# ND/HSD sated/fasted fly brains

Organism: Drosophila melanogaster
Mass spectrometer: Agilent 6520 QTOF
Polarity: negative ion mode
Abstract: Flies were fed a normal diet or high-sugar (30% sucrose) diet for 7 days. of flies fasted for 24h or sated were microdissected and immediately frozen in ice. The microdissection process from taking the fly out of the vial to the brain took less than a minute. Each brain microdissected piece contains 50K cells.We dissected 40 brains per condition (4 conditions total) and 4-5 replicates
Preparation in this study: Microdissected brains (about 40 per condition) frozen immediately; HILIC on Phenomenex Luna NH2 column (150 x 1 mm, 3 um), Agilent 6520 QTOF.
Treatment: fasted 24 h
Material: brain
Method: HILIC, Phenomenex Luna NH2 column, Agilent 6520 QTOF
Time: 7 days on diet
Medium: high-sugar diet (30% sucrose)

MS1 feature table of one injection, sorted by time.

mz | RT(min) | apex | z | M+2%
372.866 | 27.06 | 1.6e3 | - | -
354.858 | 27.06 | 1.4e3 | - | -
330.911 | 27.06 | 1.2e3 | - | -
657.792 | 27.06 | 1.2e3 | - | -
491.801 | 27.06 | 7.9e2 | - | -
562.846 | 27.06 | 6.8e2 | - | -
560.807 | 27.08 | 1.2e3 | - | -
226.008 | 27.08 | 1.0e3 | - | -
319.892 | 27.08 | 8.1e2 | - | -
114.929 | 27.08 | 7.2e2 | - | -
225.512 | 27.10 | 1.5e3 | - | -
759.767 | 27.10 | 9.7e2 | - | -
422.861 | 27.10 | 6.4e2 | - | -
622.822 | 27.11 | 1.6e3 | 1 | -
353.859 | 27.11 | 1.4e3 | - | -
699.796 | 27.11 | 9.6e2 | - | -
317.893 | 27.11 | 8.6e2 | - | -
272.882 | 27.11 | 8.0e2 | - | -
319.888 | 27.13 | 9.0e2 | - | -
581.815 | 27.13 | 8.5e2 | - | -
174.058 | 27.13 | 8.5e2 | - | -
520.848 | 27.15 | 1.9e3 | - | -
137.937 | 27.15 | 1.2e3 | - | -
502.838 | 27.15 | 1.1e3 | - | -
432.832 | 27.15 | 7.8e2 | - | -
134.973 | 27.15 | 6.4e2 | - | -
499.842 | 27.16 | 1.7e3 | - | -
399.863 | 27.16 | 1.4e3 | 1 | -
374.855 | 27.16 | 1.2e3 | - | -
416.270 | 27.16 | 1.1e3 | - | -
702.799 | 27.16 | 7.1e2 | - | -
371.868 | 27.18 | 2.0e3 | - | -
196.905 | 27.18 | 1.6e3 | - | -
439.995 | 27.18 | 8.5e2 | - | -
340.896 | 27.18 | 6.4e2 | - | -
682.790 | 27.20 | 1.6e3 | - | -
186.975 | 27.20 | 1.5e3 | - | -
276.881 | 27.20 | 9.5e2 | - | -
544.841 | 27.20 | 9.5e2 | - | -
621.825 | 27.20 | 8.9e2 | - | -
699.802 | 27.20 | 8.5e2 | - | -
640.786 | 27.20 | 8.4e2 | - | -
253.021 | 27.20 | 7.9e2 | - | -
459.827 | 27.20 | 6.4e2 | - | -
684.787 | 27.21 | 7.3e2 | - | -
604.811 | 27.21 | 6.8e2 | - | -
596.818 | 27.23 | 1.4e3 | - | -
658.791 | 27.23 | 1.0e3 | - | -
176.933 | 27.23 | 9.2e2 | - | -
701.798 | 27.23 | 8.0e2 | - | -
272.885 | 27.23 | 6.8e2 | - | -
397.044 | 27.23 | 6.5e2 | - | -
501.839 | 27.25 | 1.5e3 | - | -
155.061 | 27.25 | 1.1e3 | - | -
317.889 | 27.25 | 7.7e2 | - | -
543.849 | 27.25 | 6.7e2 | - | -
455.835 | 27.26 | 1.7e3 | - | -
478.836 | 27.26 | 8.6e2 | - | -
914.391 | 27.26 | 7.7e2 | - | -
193.056 | 27.26 | 7.6e2 | - | -
366.884 | 27.26 | 6.7e2 | - | -
553.818 | 27.28 | 1.2e3 | - | -
235.182 | 27.30 | 1.5e3 | - | -
259.921 | 27.31 | 1.8e3 | - | -
914.722 | 27.31 | 8.2e2 | 3 | -
177.044 | 27.31 | 6.4e2 | - | -
330.918 | 27.33 | 1.1e3 | - | -
337.063 | 27.33 | 9.1e2 | - | -
983.998 | 27.33 | 8.1e2 | - | -
923.734 | 27.35 | 2.0e3 | 3 | -
132.938 | 27.35 | 1.9e3 | - | -
416.874 | 27.35 | 1.9e3 | - | -
192.905 | 27.35 | 1.7e3 | - | -
477.840 | 27.35 | 1.6e3 | - | -
291.084 | 27.35 | 1.5e3 | - | -
176.046 | 27.35 | 1.3e3 | - | -
132.936 | 27.36 | 1.8e3 | - | -
933.746 | 27.36 | 1.4e3 | - | -
276.931 | 27.36 | 1.1e3 | - | -
198.999 | 27.36 | 9.6e2 | - | -
114.927 | 27.36 | 9.0e2 | - | -
431.834 | 27.36 | 8.6e2 | - | -
281.248 | 27.38 | 1.3e3 | 1 | -
354.954 | 27.38 | 9.4e2 | - | -
285.049 | 27.38 | 9.3e2 | - | -
356.993 | 27.38 | 8.6e2 | - | -
256.238 | 27.38 | 6.8e2 | - | -
695.461 | 27.40 | 1.6e3 | 1 | -
150.937 | 27.40 | 1.0e3 | - | -
544.846 | 27.40 | 9.3e2 | - | -
933.077 | 27.40 | 8.9e2 | 3 | -
285.099 | 27.40 | 8.8e2 | - | -
494.958 | 27.40 | 6.6e2 | - | -
925.410 | 27.40 | 6.5e2 | - | -
371.866 | 27.41 | 1.1e3 | - | -
317.894 | 27.41 | 7.0e2 | - | -
825.411 | 27.41 | 6.7e2 | - | -
192.904 | 27.43 | 1.7e3 | - | -
851.418 | 27.43 | 1.6e3 | 1 | -
827.420 | 27.43 | 1.2e3 | 1 | -
934.083 | 27.43 | 9.6e2 | 3 | -
775.450 | 27.43 | 9.2e2 | 1 | -
645.456 | 27.43 | 8.8e2 | - | -
671.464 | 27.45 | 1.1e3 | 1 | -
931.407 | 27.45 | 8.8e2 | 1 | -
77.040 | 27.45 | 8.2e2 | - | -
801.411 | 27.45 | 7.8e2 | 1 | -
227.201 | 27.45 | 6.5e2 | - | -
293.178 | 27.46 | 8.3e2 | - | -
312.982 | 27.46 | 7.8e2 | - | -
829.434 | 27.48 | 9.6e2 | 1 | -
673.481 | 27.48 | 8.3e2 | 1 | -
432.834 | 27.48 | 8.2e2 | - | -
272.880 | 27.48 | 7.3e2 | - | -
644.501 | 27.48 | 7.1e2 | - | -
115.077 | 27.48 | 6.5e2 | - | -
614.783 | 27.48 | 6.3e2 | - | -
581.818 | 27.50 | 9.0e2 | - | -
253.020 | 27.50 | 8.3e2 | - | -
784.514 | 27.50 | 7.0e2 | 1 | -
435.084 | 27.51 | 9.6e2 | - | -
59.016 | 27.51 | 7.3e2 | - | -
475.300 | 27.53 | 1.4e3 | - | -
699.494 | 27.53 | 1.2e3 | 1 | -
209.935 | 27.53 | 9.1e2 | - | -
786.529 | 27.53 | 8.4e2 | - | -
254.906 | 27.53 | 8.2e2 | - | -
516.801 | 27.53 | 7.6e2 | - | -
366.889 | 27.53 | 7.5e2 | - | -
786.761 | 27.53 | 7.1e2 | - | -
374.859 | 27.53 | 6.8e2 | - | -
631.255 | 27.55 | 1.5e3 | 1 | -
855.450 | 27.55 | 1.4e3 | - | -
553.275 | 27.55 | 6.6e2 | - | -
157.123 | 27.56 | 1.4e3 | - | -
339.897 | 27.56 | 1.0e3 | - | -
633.265 | 27.56 | 7.0e2 | 1 | -
459.830 | 27.56 | 6.8e2 | - | -
635.281 | 27.56 | 6.6e2 | - | -
397.045 | 27.56 | 6.4e2 | - | -
171.136 | 27.58 | 8.3e2 | - | -
742.539 | 27.58 | 7.0e2 | 1 | -
413.825 | 27.60 | 1.5e3 | - | -
275.879 | 27.60 | 7.5e2 | - | -
356.989 | 27.60 | 6.7e2 | - | -
213.013 | 27.63 | 1.1e3 | - | -
554.815 | 27.65 | 1.1e3 | - | -
233.045 | 27.65 | 8.3e2 | - | -
804.766 | 27.65 | 6.4e2 | - | -
726.789 | 27.65 | 6.3e2 | 1 | -
595.799 | 27.66 | 8.2e2 | - | -
212.912 | 27.66 | 7.6e2 | - | -
537.813 | 27.66 | 7.3e2 | - | -
596.812 | 27.68 | 1.5e3 | - | -
174.059 | 27.68 | 8.9e2 | - | -
192.071 | 27.68 | 6.5e2 | - | -
400.860 | 27.68 | 6.4e2 | - | -
413.861 | 27.70 | 1.5e3 | - | -
150.938 | 27.70 | 6.7e2 | - | -
356.994 | 27.71 | 8.0e2 | - | -
434.971 | 27.71 | 6.7e2 | - | -
293.172 | 27.73 | 6.7e2 | - | -
291.086 | 27.75 | 1.3e3 | - | -
319.885 | 27.75 | 7.4e2 | - | -
381.904 | 27.75 | 6.9e2 | - | -
502.833 | 27.78 | 9.9e2 | - | -
171.140 | 27.80 | 1.0e3 | - | -
152.932 | 27.80 | 6.6e2 | - | -
413.824 | 27.81 | 1.3e3 | - | -
537.806 | 27.81 | 1.1e3 | 1 | -
478.836 | 27.83 | 8.9e2 | - | -
209.933 | 27.85 | 6.4e2 | - | -
499.843 | 27.88 | 1.3e3 | - | -
364.890 | 27.88 | 1.2e3 | - | -
516.805 | 27.88 | 8.5e2 | - | -
708.774 | 27.88 | 6.8e2 | - | -
381.906 | 27.88 | 6.3e2 | - | -
314.901 | 27.90 | 1.1e3 | - | -
734.765 | 27.90 | 7.4e2 | - | -
672.752 | 27.90 | 7.1e2 | 1 | -
613.785 | 27.91 | 7.1e2 | - | -
253.021 | 27.91 | 6.4e2 | - | -
313.906 | 27.93 | 9.0e2 | - | -
371.868 | 27.95 | 9.5e2 | - | -
554.818 | 27.95 | 8.9e2 | - | -
198.954 | 27.95 | 7.5e2 | - | -
551.813 | 27.96 | 7.1e2 | - | -
797.455 | 27.98 | 6.8e2 | - | -
520.850 | 28.00 | 1.5e3 | - | -
260.920 | 28.00 | 1.0e3 | - | -
356.994 | 28.00 | 9.9e2 | - | -
276.927 | 28.01 | 9.3e2 | - | -
374.853 | 28.01 | 8.1e2 | - | -
723.981 | 28.03 | 1.4e3 | 2 | -
225.008 | 28.03 | 1.4e3 | - | -
716.761 | 28.05 | 7.1e2 | - | -
193.056 | 28.05 | 6.4e2 | - | -
710.472 | 28.06 | 1.1e3 | - | -
596.806 | 28.06 | 1.0e3 | - | -
726.785 | 28.06 | 6.8e2 | - | -
864.739 | 28.06 | 6.4e2 | - | -
711.977 | 28.08 | 6.6e2 | - | -
330.915 | 28.11 | 1.2e3 | - | -
724.989 | 28.11 | 7.9e2 | - | -
209.934 | 28.11 | 7.4e2 | - | -
174.059 | 28.11 | 7.3e2 | - | -
312.982 | 28.11 | 6.6e2 | - | -
235.181 | 28.13 | 1.2e3 | - | -
710.974 | 28.13 | 1.0e3 | 2 | -
196.905 | 28.13 | 9.5e2 | - | -
434.974 | 28.13 | 8.5e2 | - | -
293.175 | 28.13 | 6.8e2 | - | -
150.940 | 28.18 | 7.0e2 | - | -
723.480 | 28.20 | 1.6e3 | - | -
212.914 | 28.20 | 7.2e2 | - | -
272.883 | 28.23 | 7.4e2 | - | -
560.806 | 28.25 | 9.9e2 | - | -
937.482 | 28.25 | 6.6e2 | - | -
596.813 | 28.26 | 1.2e3 | 1 | -
560.803 | 28.26 | 8.2e2 | - | -
613.782 | 28.26 | 6.3e2 | - | -
413.875 | 28.28 | 1.4e3 | - | -
176.045 | 28.28 | 1.4e3 | - | -
413.824 | 28.28 | 1.3e3 | - | -
810.465 | 28.28 | 8.6e2 | 1 | -
193.054 | 28.28 | 7.0e2 | - | -
581.814 | 28.28 | 6.4e2 | - | -
291.086 | 28.30 | 1.0e3 | - | -
622.823 | 28.30 | 9.4e2 | - | -
194.902 | 28.30 | 7.7e2 | - | -
477.840 | 28.31 | 1.6e3 | - | -
194.941 | 28.33 | 1.4e3 | - | -
640.782 | 28.33 | 7.2e2 | - | -
442.870 | 28.35 | 1.2e3 | - | -
225.009 | 28.35 | 6.7e2 | - | -
468.238 | 28.35 | 6.4e2 | - | -
293.177 | 28.40 | 7.7e2 | - | -
374.853 | 28.41 | 7.6e2 | - | -
94.981 | 28.41 | 7.0e2 | - | -
314.906 | 28.43 | 1.1e3 | - | -
249.021 | 28.43 | 7.9e2 | - | -
711.474 | 28.43 | 7.2e2 | - | -
294.889 | 28.45 | 1.5e3 | - | -
655.792 | 28.45 | 8.9e2 | - | -
198.955 | 28.45 | 7.6e2 | - | -
469.245 | 28.45 | 6.8e2 | - | -
697.465 | 28.45 | 6.4e2 | 2 | -
196.904 | 28.46 | 1.1e3 | - | -
173.077 | 28.46 | 1.0e3 | - | -
554.818 | 28.46 | 8.3e2 | - | -
734.770 | 28.46 | 7.7e2 | 1 | -
176.930 | 28.46 | 7.3e2 | - | -
194.938 | 28.48 | 1.5e3 | - | -
150.936 | 28.48 | 1.1e3 | - | -
287.911 | 28.48 | 1.1e3 | - | -
366.888 | 28.48 | 6.4e2 | - | -
958.969 | 28.50 | 7.3e2 | - | -
276.928 | 28.50 | 6.3e2 | - | -
520.847 | 28.51 | 1.6e3 | - | -
811.467 | 28.51 | 7.2e2 | - | -
254.905 | 28.51 | 6.8e2 | - | -
330.981 | 28.51 | 6.4e2 | - | -
699.788 | 28.51 | 6.4e2 | - | -
330.918 | 28.53 | 1.1e3 | - | -
621.824 | 28.53 | 7.3e2 | - | -
174.057 | 28.55 | 7.1e2 | - | -
379.907 | 28.56 | 7.8e2 | - | -
193.053 | 28.56 | 6.3e2 | - | -
339.899 | 28.58 | 9.3e2 | - | -
417.070 | 28.60 | 6.5e2 | - | -
612.792 | 28.61 | 1.0e3 | - | -
723.986 | 28.61 | 9.7e2 | - | -
358.883 | 28.63 | 8.1e2 | - | -
330.911 | 28.65 | 1.0e3 | - | -
760.768 | 28.65 | 7.8e2 | - | -
122.030 | 28.65 | 6.5e2 | - | -
193.057 | 28.66 | 6.7e2 | - | -
354.855 | 28.68 | 8.8e2 | - | -
168.961 | 28.68 | 7.4e2 | - | -
313.908 | 28.68 | 7.3e2 | - | -
330.847 | 28.68 | 7.0e2 | - | -
490.802 | 28.71 | 1.0e3 | 1 | -
723.980 | 28.71 | 9.9e2 | - | -
710.967 | 28.71 | 8.3e2 | - | -
120.039 | 28.71 | 8.1e2 | - | -
194.940 | 28.73 | 1.6e3 | - | -
212.915 | 28.73 | 8.6e2 | - | -
150.940 | 28.73 | 7.1e2 | - | -
330.917 | 28.76 | 1.0e3 | - | -
177.039 | 28.76 | 7.7e2 | - | -
285.096 | 28.78 | 9.3e2 | - | -
596.807 | 28.80 | 8.7e2 | - | -
116.999 | 28.80 | 6.9e2 | - | -
502.840 | 28.81 | 8.1e2 | - | -
595.792 | 28.81 | 7.9e2 | - | -
711.477 | 28.81 | 6.4e2 | - | -
115.077 | 28.83 | 1.0e3 | - | -
330.911 | 28.83 | 8.5e2 | - | -
272.880 | 28.83 | 7.7e2 | - | -
143.111 | 28.86 | 1.1e3 | - | -
276.931 | 28.86 | 6.7e2 | - | -
209.066 | 28.86 | 6.6e2 | - | -
332.907 | 28.86 | 6.5e2 | - | -
247.046 | 28.86 | 6.3e2 | - | -
372.868 | 28.88 | 6.9e2 | - | -
194.936 | 28.90 | 1.3e3 | - | -
364.886 | 28.90 | 1.0e3 | - | -
478.839 | 28.90 | 6.7e2 | - | -
724.491 | 28.91 | 8.0e2 | - | -
502.832 | 28.91 | 7.4e2 | - | -
734.772 | 28.95 | 6.9e2 | - | -
193.056 | 28.95 | 6.5e2 | - | -
339.897 | 28.96 | 9.2e2 | - | -
214.913 | 28.98 | 1.3e3 | - | -
260.919 | 28.98 | 1.0e3 | - | -
120.039 | 28.98 | 7.7e2 | - | -
516.796 | 28.98 | 7.3e2 | - | -
98.953 | 29.00 | 8.6e2 | - | -
723.983 | 29.01 | 9.7e2 | 1 | -
353.859 | 29.01 | 7.5e2 | - | -
640.781 | 29.03 | 6.8e2 | - | -
379.911 | 29.05 | 8.2e2 | - | -
490.797 | 29.05 | 7.4e2 | - | -
434.968 | 29.05 | 6.8e2 | - | -
681.792 | 29.05 | 6.7e2 | - | -
314.902 | 29.06 | 1.1e3 | - | -
233.043 | 29.08 | 7.6e2 | - | -
657.792 | 29.10 | 9.5e2 | - | -
272.883 | 29.10 | 7.0e2 | - | -
209.936 | 29.10 | 6.8e2 | - | -
195.035 | 29.10 | 6.5e2 | - | -
177.041 | 29.11 | 7.0e2 | - | -
234.925 | 29.13 | 1.7e3 | - | -
285.047 | 29.13 | 1.3e3 | - | -
358.880 | 29.13 | 9.6e2 | - | -
400.862 | 29.13 | 7.2e2 | - | -
313.910 | 29.13 | 6.4e2 | - | -
196.908 | 29.15 | 8.6e2 | - | -
537.803 | 29.18 | 1.1e3 | - | -
374.855 | 29.18 | 6.3e2 | - | -
435.084 | 29.20 | 1.4e3 | 1 | -
595.797 | 29.21 | 6.4e2 | - | -
490.797 | 29.23 | 7.2e2 | - | -
417.073 | 29.26 | 6.6e2 | - | -
459.829 | 29.26 | 6.3e2 | - | -
293.176 | 29.28 | 6.8e2 | - | -
372.865 | 29.30 | 6.6e2 | - | -
285.098 | 29.34 | 1.2e3 | - | -
253.018 | 29.34 | 9.1e2 | - | -
354.854 | 29.34 | 9.1e2 | - | -
1031.981 | 29.34 | 8.4e2 | - | -
353.855 | 29.34 | 7.8e2 | - | -
807.993 | 29.34 | 6.5e2 | - | -
176.930 | 29.36 | 8.1e2 | - | -
209.067 | 29.36 | 7.0e2 | - | -
132.935 | 29.38 | 1.3e3 | - | -
490.800 | 29.39 | 8.3e2 | 1 | -
364.886 | 29.39 | 7.4e2 | - | -
502.837 | 29.41 | 7.7e2 | - | -
706.994 | 29.41 | 6.8e2 | - | -
657.793 | 29.43 | 9.7e2 | - | -
372.870 | 29.43 | 7.6e2 | - | -
212.915 | 29.43 | 7.1e2 | - | -
380.974 | 29.43 | 6.7e2 | - | -
152.931 | 29.43 | 6.4e2 | - | -
294.892 | 29.44 | 1.1e3 | - | -
150.937 | 29.44 | 8.2e2 | - | -
254.905 | 29.44 | 8.1e2 | - | -
810.461 | 29.44 | 7.2e2 | - | -
141.016 | 29.44 | 6.6e2 | - | -
194.940 | 29.46 | 1.7e3 | - | -
132.937 | 29.46 | 1.2e3 | - | -
285.046 | 29.46 | 1.2e3 | - | -
371.867 | 29.46 | 8.0e2 | - | -
358.874 | 29.46 | 7.1e2 | - | -
257.926 | 29.48 | 1.7e3 | - | -
283.266 | 29.49 | 1.4e3 | - | -
311.905 | 29.49 | 9.9e2 | - | -
312.982 | 29.49 | 7.3e2 | - | -
723.981 | 29.51 | 1.3e3 | - | -
173.076 | 29.51 | 8.7e2 | - | -
810.967 | 29.51 | 8.2e2 | - | -
293.892 | 29.53 | 1.6e3 | - | -
150.934 | 29.54 | 9.7e2 | - | -
682.795 | 29.54 | 8.6e2 | - | -
233.046 | 29.54 | 8.5e2 | - | -
353.859 | 29.54 | 6.8e2 | - | -
177.038 | 29.56 | 1.4e3 | - | -
430.834 | 29.56 | 1.3e3 | - | -
138.937 | 29.56 | 9.7e2 | - | -
195.032 | 29.56 | 9.2e2 | - | -
655.796 | 29.58 | 8.8e2 | - | -
209.935 | 29.59 | 6.9e2 | - | -
314.906 | 29.61 | 1.0e3 | - | -
272.881 | 29.61 | 8.2e2 | - | -
177.041 | 29.64 | 9.4e2 | - | -
358.882 | 29.64 | 7.1e2 | - | -
194.936 | 29.66 | 1.6e3 | - | -
533.809 | 29.66 | 1.4e3 | - | -
330.916 | 29.69 | 1.2e3 | - | -
